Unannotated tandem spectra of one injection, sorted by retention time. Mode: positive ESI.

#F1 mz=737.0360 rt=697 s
133.090   4.99
239.244   4.70
283.271   100.00
284.274   19.21
735.464   2.67

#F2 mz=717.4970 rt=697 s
203.064   3.63
283.271   45.58
284.273   14.39
365.118   4.02
659.544   8.03
715.484   5.62
715.568   35.62
717.495   100.00

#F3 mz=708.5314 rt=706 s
203.059   1.10
283.271   5.90
284.272   1.29
365.116   7.35
383.150   1.19
439.216   11.19
440.222   3.08
495.188   1.76
495.280   70.02
496.283   21.04
497.284   3.92
498.287   1.01
551.344   92.82
552.348   38.67
553.349   6.81
554.351   1.00
607.408   100.00
608.409   41.80
609.414   8.95
610.420   1.03
663.471   83.06
664.475   43.68
665.477   12.17
666.489   1.32

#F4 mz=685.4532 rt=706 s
283.270   1.20
365.115   0.70
496.280   0.76
497.284   0.81
552.351   0.65
553.347   1.06
608.417   0.76
609.414   1.12
665.475   0.73
682.491   0.53
683.462   0.84
685.454   100.00

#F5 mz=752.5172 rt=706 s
87.057   3.43
239.250   1.54
283.222   2.01
283.270   48.85
284.271   12.05
285.277   2.77
365.115   1.74
495.282   2.33
551.355   2.28
607.408   3.09
631.458   1.67
663.466   3.47
685.453   1.94
750.040   2.45
750.546   2.50
752.516   100.00

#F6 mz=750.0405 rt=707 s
86.100   6.48
87.056   5.63
133.087   2.37
155.074   2.14
239.248   2.37
255.241   2.51
283.269   100.00
284.275   22.02
285.277   2.53
365.116   3.38
551.346   5.83
607.409   4.00
608.411   2.14
663.467   2.82
664.466   2.20
718.501   2.67
746.502   3.63
747.521   6.45
748.028   3.80
750.035   2.42

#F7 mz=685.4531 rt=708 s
203.057   0.70
283.273   4.49
284.273   0.74
311.308   0.92
365.115   1.59
496.285   0.76
497.291   0.88
552.345   0.95
553.346   0.69
609.411   0.88
685.454   100.00

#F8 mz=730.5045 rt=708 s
99.043   0.71
109.104   1.32
221.231   0.68
239.245   1.01
283.270   52.34
284.273   11.30
311.303   1.51
312.310   0.93
365.119   1.03
631.455   0.82
685.453   3.52
686.459   31.88
687.462   7.78
688.471   1.31
717.503   0.73
719.508   1.13
727.572   0.76
728.026   1.93
728.528   1.80
730.503   100.00

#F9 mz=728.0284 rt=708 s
85.104   1.21
133.084   1.67
203.057   1.17
239.243   1.43
283.269   96.68
284.273   19.93
285.274   3.24
311.300   2.14
495.276   2.05
496.276   4.81
551.337   1.24
552.352   2.96
553.343   1.17
608.415   3.20
609.407   1.43
664.474   3.26
665.473   1.17
685.347   2.70
685.455   100.00
686.455   41.21
687.462   5.54
688.462   2.06
703.477   1.56
724.515   1.28
725.512   3.58
726.004   3.36
726.499   2.49
728.025   2.99

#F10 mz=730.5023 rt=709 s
89.062   0.87
123.119   1.12
239.245   1.02
283.220   1.12
283.271   60.21
284.276   12.13
285.280   1.25
311.304   1.58
365.115   1.89
435.228   0.91
523.284   1.10
685.459   1.59
686.458   14.61
687.461   2.91
728.024   2.08
728.532   1.57
730.504   100.00

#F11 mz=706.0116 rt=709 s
85.103   1.54
95.089   1.58
133.089   2.96
239.240   1.77
283.211   2.11
283.270   100.00
284.274   24.77
285.277   2.76
365.113   13.16
366.116   1.82
439.213   1.45
495.279   16.93
496.281   3.90
551.345   21.47
552.347   5.94
607.328   1.38
607.403   22.42
608.410   8.46
663.469   22.27
664.472   5.21
703.498   2.67
703.995   2.33

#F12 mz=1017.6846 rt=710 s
133.090   5.62
177.117   2.15
267.277   1.59
283.271   32.84
284.272   7.94
285.278   2.62
307.272   5.95
311.302   30.20
312.307   9.66
355.333   1.49
365.112   1.75
437.246   2.57
525.296   1.77
807.556   1.59
929.645   2.20
930.138   4.39
930.658   2.90
951.659   2.69
952.142   2.41
1014.737   1.45
1015.210   4.28
1015.719   3.99
1016.076   1.99
1017.692   100.00

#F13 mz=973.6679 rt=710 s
89.060   2.09
133.090   4.25
177.114   2.28
239.244   1.50
283.271   32.86
284.275   5.48
285.276   1.74
305.165   1.24
307.270   5.96
308.272   1.26
311.303   32.03
312.311   6.68
331.185   1.42
365.119   2.82
481.281   1.70
525.302   3.01
808.568   1.32
886.113   2.02
908.110   1.27
908.612   1.39
962.665   1.32
963.671   2.20
970.679   1.42
971.057   1.45
971.190   4.76
971.391   1.82
971.711   4.56
972.070   2.49
972.154   5.11
973.662   100.00

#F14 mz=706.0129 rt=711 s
81.071   1.08
133.089   1.51
203.065   1.13
239.239   1.37
283.271   100.00
284.273   22.27
285.272   1.39
365.113   9.29
439.219   1.46
495.278   4.64
551.342   4.47
552.340   1.65
587.426   1.64
607.408   4.43
608.409   2.31
663.476   2.93
664.489   1.08
703.495   2.03
706.015   1.08

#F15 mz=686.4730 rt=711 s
203.056   1.15
239.243   1.16
283.271   54.25
284.272   8.50
285.279   1.04
311.306   2.80
365.121   1.01
393.267   1.16
631.452   1.40
686.475   100.00

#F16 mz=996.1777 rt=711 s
89.063   0.86
133.088   3.12
177.116   2.40
195.130   0.73
243.130   1.37
261.142   1.03
283.271   27.12
284.273   6.11
307.275   2.36
308.274   0.93
311.301   24.05
312.305   7.27
313.310   1.80
349.191   0.80
437.249   1.47
481.280   1.84
525.300   1.54
526.306   0.67
569.328   2.03
613.358   1.02
703.515   0.73
908.121   2.79
908.616   0.68
929.635   1.14
930.105   0.75
930.157   1.44
984.694   1.21
985.185   1.15
993.196   2.38
993.695   4.53
994.196   2.98
996.178   100.00

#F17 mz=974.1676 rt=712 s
89.062   1.12
133.089   2.99
155.074   0.97
177.117   1.47
267.273   1.36
283.271   28.25
284.274   4.19
285.274   0.74
287.154   0.89
305.165   0.65
307.270   2.43
311.303   23.56
312.307   6.15
327.296   0.68
349.188   0.65
375.214   0.71
393.222   1.65
437.243   1.26
455.346   0.80
481.278   1.61
525.301   1.55
569.331   0.66
659.497   0.71
763.541   0.90
807.561   0.68
886.119   0.79
907.626   1.44
908.139   1.31
962.675   1.23
971.089   0.82
971.186   4.32
971.385   0.79
971.686   4.66
972.046   0.78
972.193   2.89
974.164   100.00

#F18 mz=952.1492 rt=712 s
89.060   0.72
95.088   0.65
133.089   2.48
177.117   2.32
188.108   0.81
261.138   1.06
267.270   0.66
283.272   23.21
284.276   5.65
285.278   0.76
305.170   0.82
307.272   2.18
309.289   0.71
311.303   22.61
312.306   4.95
313.305   1.00
349.189   0.81
437.240   0.84
481.272   0.82
525.302   1.40
569.326   1.19
703.529   0.77
835.598   0.82
864.594   0.64
886.107   1.11
929.629   2.00
941.149   1.01
949.168   1.89
949.670   4.45
950.066   0.75
950.169   2.84
952.150   100.00

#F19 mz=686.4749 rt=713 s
199.100   0.54
239.247   0.69
283.190   0.59
283.270   53.86
284.274   12.76
285.275   1.32
311.301   1.24
365.122   0.60
435.223   0.63
479.265   0.59
543.407   0.81
585.399   0.59
629.432   0.94
631.457   0.60
673.460   0.77
686.477   100.00

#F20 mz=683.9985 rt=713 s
81.068   1.17
99.043   1.14
133.088   1.14
177.118   1.05
239.242   3.32
283.225   4.20
283.270   100.00
284.275   24.29
285.279   3.18
311.301   1.61
327.300   1.41
365.115   1.61
391.207   1.04
435.232   1.33
585.407   1.61
613.440   1.33
673.471   1.60
675.470   1.19
681.483   1.65
684.006   1.47

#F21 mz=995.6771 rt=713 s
89.061   2.19
133.089   3.14
177.116   2.14
267.278   1.19
283.270   30.07
284.274   6.34
285.276   1.13
287.156   0.98
305.165   1.09
307.270   2.83
311.303   31.15
312.307   7.13
313.307   1.04
331.184   0.68
349.188   0.74
355.327   0.65
437.251   1.65
481.275   1.72
525.304   1.68
569.328   1.67
571.427   0.93
763.539   0.81
907.628   1.55
908.117   1.92
908.625   1.74
929.631   1.86
930.127   1.30
930.645   1.33
931.147   0.70
973.654   0.65
974.173   0.99
984.681   1.12
985.178   1.15
993.201   3.89
993.701   6.02
995.676   100.00

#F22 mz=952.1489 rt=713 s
89.062   1.88
133.088   2.67
177.113   0.66
283.197   0.62
283.270   21.17
284.274   4.38
287.152   0.60
305.164   0.60
307.272   1.76
311.302   19.75
312.306   5.35
349.191   0.81
393.217   0.86
437.249   0.69
481.279   2.30
525.301   0.92
569.323   0.81
675.481   0.66
763.554   0.64
835.601   0.73
851.597   0.70
864.592   0.60
885.605   0.77
886.115   1.04
940.655   0.70
941.155   0.91
949.167   2.03
949.672   3.85
950.179   2.04
952.151   100.00

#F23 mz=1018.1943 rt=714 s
89.061   0.90
133.088   3.33
177.117   1.23
283.271   25.35
284.275   4.87
285.276   1.03
305.163   0.99
307.267   1.67
311.303   27.99
312.308   6.60
437.250   0.84
481.277   1.09
525.304   1.54
569.333   1.51
613.352   0.80
659.492   0.84
791.570   0.85
908.119   0.89
929.636   1.13
930.139   2.71
930.642   2.87
931.143   1.42
951.646   3.92
952.155   4.39
952.652   1.99
953.154   0.79
974.170   1.36
995.686   1.83
996.179   0.84
1006.718   0.95
1007.198   1.38
1015.214   2.91
1015.711   5.38
1016.217   3.33
1016.677   1.72
1018.192   100.00

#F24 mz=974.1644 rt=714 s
89.061   0.92
133.089   2.78
177.116   0.98
239.245   0.56
283.270   25.87
284.273   5.07
305.170   0.63
307.267   0.77
311.303   24.16
312.306   5.77
331.183   1.00
349.194   0.77
393.220   0.85
437.246   0.79
481.276   1.03
525.299   1.41
569.335   1.61
675.487   0.67
886.101   0.72
887.113   0.54
907.629   1.22
908.129   0.92
908.626   0.64
951.650   0.80
952.150   0.64
963.171   0.94
963.664   0.58
971.184   2.80
971.687   2.49
972.194   2.87
974.165   100.00

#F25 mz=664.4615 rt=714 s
95.088   0.77
109.099   0.58
123.119   0.59
137.136   0.81
239.244   1.33
283.271   42.31
284.275   9.44
285.278   0.98
365.111   2.07
585.413   0.90
629.442   0.89
661.558   1.77
662.553   0.95
664.463   100.00

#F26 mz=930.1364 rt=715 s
133.089   1.33
177.116   1.01
239.240   0.78
283.270   21.68
284.273   4.00
285.278   0.98
305.162   0.91
307.270   0.68
311.302   21.27
312.307   4.16
313.310   1.66
349.192   0.65
393.218   0.61
437.247   0.80
481.268   0.68
525.303   1.10
569.334   0.61
587.425   0.56
863.586   0.63
919.144   0.85
927.153   1.66
927.372   0.66
927.650   2.38
928.156   2.09
930.137   100.00

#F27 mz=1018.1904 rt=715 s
89.062   1.44
133.090   2.65
177.117   1.91
283.271   33.76
284.274   6.89
285.277   1.23
307.272   1.33
311.302   31.69
312.305   6.81
313.314   1.24
393.221   1.26
437.246   0.95
481.277   1.39
482.278   0.96
525.299   2.01
543.404   1.08
569.327   1.65
613.362   1.67
719.514   0.93
908.617   0.97
929.650   1.31
930.137   4.35
930.634   3.87
931.143   1.69
951.645   4.05
952.146   4.33
952.658   2.57
953.158   1.60
974.168   1.24
995.677   1.54
1007.215   0.90
1007.703   0.92
1015.208   4.57
1015.707   4.57
1016.213   2.63
1018.192   100.00

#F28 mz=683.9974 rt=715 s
239.241   3.58
283.212   4.29
283.268   100.00
284.275   26.56
311.303   7.13
365.113   5.41
615.518   14.70
616.521   6.68
617.535   2.95

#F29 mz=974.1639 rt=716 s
89.059   0.91
133.088   2.60
177.117   1.61
239.242   0.85
283.269   28.08
284.275   6.70
285.277   1.14
305.165   1.21
307.268   1.11
311.302   28.81
312.305   6.15
313.310   0.70
349.197   0.71
393.216   0.83
419.245   0.62
437.245   0.81
481.275   1.43
499.374   0.76
525.304   1.87
569.329   0.96
615.460   0.65
675.483   0.66
907.621   1.57
908.128   1.72
908.620   1.00
929.629   0.76
930.144   0.59
951.645   1.20
952.147   0.75
962.672   0.96
963.167   1.29
963.669   0.87
971.183   2.84
971.686   3.72
972.181   2.14
974.163   100.00

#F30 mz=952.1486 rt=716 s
89.061   1.16
133.088   2.17
177.117   1.36
239.242   0.68
267.273   0.70
283.270   25.04
284.275   5.15
305.164   0.80
311.302   23.89
312.305   5.82
313.310   0.85
393.222   0.64
437.248   1.02
481.270   1.14
525.301   1.38
569.328   0.85
885.609   0.71
886.106   0.66
929.638   0.75
941.153   0.93
949.168   2.50
949.672   3.90
950.165   1.99
952.149   100.00

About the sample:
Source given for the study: food metagenome
Instrument: maXis
Study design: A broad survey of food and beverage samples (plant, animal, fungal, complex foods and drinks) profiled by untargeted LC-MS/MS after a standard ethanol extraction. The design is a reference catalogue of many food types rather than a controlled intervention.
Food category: food_source_plant
Setting: solid material, frozen
Method: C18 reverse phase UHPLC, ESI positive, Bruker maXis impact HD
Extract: ethanol-water (19:1)
Material: Chocolate_syrup_thin_type
Dataset: GFOP - Food - Beverage - Data set 1
Tags: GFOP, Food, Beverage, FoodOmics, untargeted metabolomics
